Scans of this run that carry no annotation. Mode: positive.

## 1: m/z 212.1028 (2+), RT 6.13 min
58.0660 (26) 59.0499 (2) 68.0502 (2) 72.0815 (20) 83.0611 (19) 88.0762 (7) 90.0919 (15) 96.0684 (7) 109.0763 (18) 123.0112 (17) 124.0871 (100) 166.0978 (54) 168.0688 (2) 170.0925 (39) 184.0952 (3) 194.0938 (15)

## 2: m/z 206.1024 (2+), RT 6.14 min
77.4707 (9) 77.5088 (10) 77.5140 (9) 80.9906 (9) 80.9966 (9) 83.0500 (23) 84.0453 (21) 84.7987 (9) 88.7043 (12) 92.9778 (9) 97.5256 (9) 107.8757 (14) 110.0608 (8) 111.0446 (36) 121.7828 (10) 126.0553 (24) 128.0707 (48) 170.0810 (100) 171.0650 (29) 188.0916 (74) 206.1026 (37) 210.1383 (9)

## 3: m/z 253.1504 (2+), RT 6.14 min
55.0551 (18) 60.0818 (25) 67.0551 (23) 69.0710 (10) 81.0706 (31) 85.0290 (100) 95.0860 (21) 109.1016 (12) 122.0273 (37) 132.0482 (8) 148.5965 (20) 155.6046 (58) 162.6122 (67) 183.6355 (79) 236.1032 (8) 253.1544 (20) 258.1691 (11) 260.1487 (8) 272.1854 (20) 284.1855 (28) 286.2004 (11) 384.2735 (54)

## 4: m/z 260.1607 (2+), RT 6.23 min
56.0503 (10) 69.0709 (3) 72.0818 (6) 74.0611 (7) 83.0611 (23) 84.0450 (50) 85.0293 (7) 86.0971 (37) 96.2161 (3) 101.0715 (6) 129.0665 (6) 130.0507 (3) 132.1024 (18) 143.0819 (7) 143.1185 (6) 147.0760 (10) 196.1442 (7) 197.1285 (49) 225.1242 (5) 242.1499 (100) 243.1340 (59) 260.1616 (12)

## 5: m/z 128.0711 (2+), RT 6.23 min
54.1236 (1) 55.0552 (6) 58.0662 (5) 74.8577 (1) 75.0774 (1) 78.1862 (1) 78.1991 (1) 78.2431 (2) 78.2478 (1) 78.2957 (1) 78.3642 (1) 82.0658 (100) 83.0497 (2) 85.5905 (1) 85.6697 (1) 86.0610 (4) 93.8562 (1) 93.9360 (1) 94.0458 (1) 107.8746 (1) 111.0446 (1) 128.0710 (43)

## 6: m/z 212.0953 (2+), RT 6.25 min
58.0660 (5) 59.0499 (1) 72.0816 (4) 83.0613 (1) 88.0763 (1) 90.0920 (3) 109.0764 (2) 110.0718 (4) 123.0113 (3) 124.0871 (5) 156.0772 (2) 166.0983 (4) 168.0684 (1) 170.0922 (2) 194.0944 (1) 212.0951 (100)

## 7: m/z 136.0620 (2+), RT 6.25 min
92.0249 (1) 94.0406 (2) 119.0355 (10) 136.0620 (100)

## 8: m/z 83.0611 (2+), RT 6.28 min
52.4010 (10) 55.0555 (12) 55.8391 (14) 69.3930 (11) 72.3623 (15) 72.4376 (14) 72.4662 (16) 72.4842 (14) 75.6217 (13) 78.9087 (14) 78.9423 (17) 78.9480 (15) 79.0193 (13) 83.0611 (100) 86.1403 (14) 86.2020 (17) 86.2083 (17) 94.6055 (12) 96.2214 (15)

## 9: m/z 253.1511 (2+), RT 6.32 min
55.0551 (18) 60.0818 (24) 67.0551 (25) 69.0707 (17) 76.0225 (10) 81.0705 (21) 83.0862 (15) 85.0291 (100) 95.0862 (33) 109.1014 (18) 122.0275 (43) 136.0757 (37) 137.0462 (20) 148.5967 (23) 155.6046 (56) 162.6124 (81) 183.6357 (78) 253.1538 (20) 258.1700 (19) 272.1848 (17) 284.1860 (26) 384.2749 (57)

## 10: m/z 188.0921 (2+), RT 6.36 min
55.0550 (7) 60.0452 (11) 70.0661 (7) 77.9447 (5) 81.0342 (24) 82.0658 (11) 83.0499 (24) 84.0452 (24) 98.0606 (14) 101.0603 (7) 110.0607 (32) 111.0443 (50) 116.0538 (5) 126.0552 (26) 128.0708 (100) 129.0549 (6) 140.0706 (20) 142.0856 (7) 152.0707 (19) 170.0813 (96) 170.1178 (12) 188.0918 (56)

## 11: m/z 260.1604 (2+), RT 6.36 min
55.0554 (2) 56.0504 (11) 69.0708 (6) 72.0818 (2) 74.0609 (16) 83.0611 (24) 84.0451 (44) 85.0291 (6) 86.0971 (29) 96.0449 (5) 101.0716 (7) 129.0662 (9) 132.1022 (22) 143.0817 (5) 147.0765 (8) 165.0550 (2) 196.1452 (5) 197.1287 (46) 225.1227 (4) 242.1501 (100) 243.1341 (56) 260.1573 (11)

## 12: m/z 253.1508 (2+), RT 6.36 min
55.0551 (17) 60.0816 (21) 67.0550 (20) 69.0706 (13) 76.0222 (13) 81.0706 (30) 85.0291 (100) 95.0860 (22) 109.1016 (15) 122.0272 (43) 136.0758 (34) 137.0459 (51) 148.5970 (24) 155.6042 (64) 162.6123 (85) 183.6358 (77) 258.1719 (11) 260.1498 (13) 272.1859 (17) 284.1865 (24) 300.3157 (19) 384.2749 (51)

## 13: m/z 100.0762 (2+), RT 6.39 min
55.0552 (2) 56.0503 (10) 72.0452 (1) 72.0816 (2) 72.3663 (1) 78.8243 (1) 82.0488 (1) 82.0660 (4) 83.0863 (1) 100.0762 (100)

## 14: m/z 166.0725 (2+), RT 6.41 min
59.0499 (1) 67.0299 (1) 69.0456 (1) 73.0654 (2) 79.0298 (1) 96.0563 (1) 107.0245 (2) 120.0813 (2) 121.0890 (1) 124.0508 (7) 142.0612 (2) 149.0459 (13) 166.0725 (100)

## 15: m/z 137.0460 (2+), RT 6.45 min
55.0300 (1) 82.0407 (2) 94.0406 (4) 110.0353 (10) 119.0356 (7) 120.0397 (2) 137.0461 (100)

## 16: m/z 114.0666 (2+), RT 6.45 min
68.0503 (10) 69.0706 (1) 72.0451 (1) 79.0550 (2) 86.0719 (8) 96.0450 (1) 96.0815 (2) 96.2279 (1) 104.0824 (1) 114.0666 (100)

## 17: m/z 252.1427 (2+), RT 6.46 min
58.9961 (6) 60.0818 (16) 67.0552 (5) 79.0551 (12) 81.0160 (5) 81.0707 (21) 84.7658 (5) 85.0292 (67) 86.3614 (5) 91.0550 (6) 93.0708 (7) 105.0014 (5) 122.0274 (13) 148.5968 (17) 154.5966 (12) 161.6044 (43) 162.1125 (6) 182.6279 (100) 209.6263 (5) 284.1852 (15) 324.2159 (16) 338.2345 (15)

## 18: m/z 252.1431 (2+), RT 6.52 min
55.0552 (11) 58.9959 (11) 60.0816 (21) 67.0552 (11) 79.0551 (14) 81.0707 (22) 85.0291 (73) 91.0549 (9) 93.0705 (11) 105.0011 (10) 119.0861 (5) 122.0277 (14) 148.5968 (16) 154.5967 (15) 161.6046 (52) 162.1124 (15) 162.6132 (8) 169.6200 (10) 182.6280 (100) 284.1848 (10) 324.2169 (14) 338.2321 (19)

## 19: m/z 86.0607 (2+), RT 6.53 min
54.1281 (1) 60.4749 (1) 64.4153 (1) 69.0344 (6) 70.6990 (1) 71.5779 (1) 74.3328 (1) 77.4419 (1) 77.5207 (1) 77.6204 (1) 77.6305 (1) 77.9449 (1) 81.0745 (1) 81.1195 (1) 81.1248 (1) 86.0607 (100) 88.7888 (1) 88.8051 (1) 88.8455 (1) 88.8522 (1) 96.2257 (1) 103.6824 (1)

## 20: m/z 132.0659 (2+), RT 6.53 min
53.9143 (7) 58.9396 (8) 69.1144 (7) 70.7000 (8) 77.6443 (8) 77.7229 (10) 77.9478 (9) 81.1059 (7) 81.2182 (10) 84.7680 (8) 84.8819 (10) 84.9481 (9) 84.9556 (12) 86.0606 (9) 86.0968 (55) 86.3657 (8) 88.7607 (7) 90.0556 (100) 93.2395 (8) 96.2304 (11) 107.8878 (9) 114.0918 (9)

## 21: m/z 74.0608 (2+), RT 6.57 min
56.0504 (79) 57.0344 (34) 63.6509 (2) 66.2271 (1) 68.9179 (1) 68.9654 (1) 68.9761 (2) 71.8544 (2) 71.8768 (2) 74.0608 (100) 77.9436 (2) 78.2398 (2) 78.2530 (1) 78.3063 (1) 78.4252 (1) 81.7570 (1) 85.4541 (1) 85.5705 (1) 85.6021 (2) 86.3661 (2) 89.5669 (2) 93.8786 (1)

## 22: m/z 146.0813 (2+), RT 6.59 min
69.0344 (1) 72.0815 (2) 74.9099 (1) 78.1814 (1) 78.1863 (1) 78.2040 (1) 78.2473 (1) 81.7150 (1) 82.0659 (7) 84.0452 (4) 85.4682 (1) 86.0608 (100) 87.0448 (4) 96.2210 (1) 100.0763 (51) 100.1128 (12) 103.4766 (1) 104.0711 (1) 107.8715 (1) 128.0705 (2) 133.1318 (1) 146.0812 (19)

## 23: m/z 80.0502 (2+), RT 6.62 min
53.0395 (2) 80.0502 (100)

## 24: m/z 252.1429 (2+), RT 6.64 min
55.0552 (7) 58.9960 (9) 60.0817 (17) 67.0549 (9) 79.0549 (13) 81.0707 (19) 85.0291 (67) 91.0548 (10) 93.0705 (11) 105.0010 (11) 122.0271 (11) 148.5963 (18) 154.5966 (10) 161.6045 (39) 162.1122 (15) 168.6130 (10) 182.6280 (100) 221.1543 (8) 284.1843 (9) 324.2171 (15) 338.2324 (19) 382.2596 (7)

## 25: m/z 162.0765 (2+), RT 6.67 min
56.0506 (10) 70.0660 (4) 74.0066 (15) 74.0609 (9) 74.9273 (3) 78.1562 (3) 78.2218 (3) 81.7380 (3) 84.0451 (64) 85.0291 (35) 85.4971 (3) 99.9052 (3) 102.0554 (26) 103.0397 (10) 106.0503 (3) 116.0531 (29) 116.0709 (100) 120.0115 (15) 120.0657 (18) 144.0655 (42) 153.6156 (3) 162.0764 (21)

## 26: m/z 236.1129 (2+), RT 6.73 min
56.0504 (2) 58.0661 (3) 69.0345 (7) 70.6991 (2) 79.0023 (2) 81.0343 (5) 82.5936 (2) 84.0451 (11) 86.0971 (47) 86.2164 (2) 87.1003 (21) 96.0451 (18) 97.0292 (2) 98.0607 (6) 109.0294 (2) 126.0552 (26) 127.0396 (2) 138.0550 (100) 144.0656 (23) 168.0656 (38) 186.0763 (33) 204.0867 (32)

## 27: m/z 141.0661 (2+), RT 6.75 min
54.0346 (1) 55.0187 (1) 68.0499 (2) 77.7555 (1) 77.8189 (1) 77.8517 (1) 77.9398 (1) 77.9698 (1) 84.9655 (1) 86.3565 (1) 89.1454 (1) 95.0610 (86) 96.0686 (13) 96.2210 (1) 97.0654 (9) 99.0922 (1) 123.0555 (1) 141.0659 (100)

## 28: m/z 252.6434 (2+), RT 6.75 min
58.9958 (12) 60.0817 (16) 79.0548 (7) 81.0707 (21) 85.0291 (68) 86.0323 (12) 86.9902 (6) 88.0398 (6) 93.0704 (12) 122.0275 (13) 148.5970 (7) 149.0987 (18) 155.0984 (6) 161.6046 (15) 162.1053 (37) 163.1149 (14) 182.6285 (26) 183.1298 (100) 324.2162 (7) 325.2200 (20) 338.2340 (6) 339.2361 (21)

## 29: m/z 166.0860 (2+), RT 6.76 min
55.0300 (4) 67.0299 (4) 69.0456 (9) 79.0299 (5) 94.0407 (5) 96.0562 (9) 103.0548 (9) 107.0244 (11) 120.0811 (59) 121.0512 (4) 124.0507 (46) 142.0611 (6) 149.0459 (100)

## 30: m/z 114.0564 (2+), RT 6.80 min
72.0451 (29) 86.0719 (100)

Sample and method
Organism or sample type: Homo sapiens
MS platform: Thermo Q Exactive HF hybrid Orbitrap
Sample: material: feces; time: infancy; clinical group: not peanut allergic (tolerant); chromatography: HILIC; SeQuant ZIC-pHILIC (150 x 2.1 mm,5um); allergic infant: Tolerant infant
Project: Stool global metabolite levels in peanut allergy (Part 2)
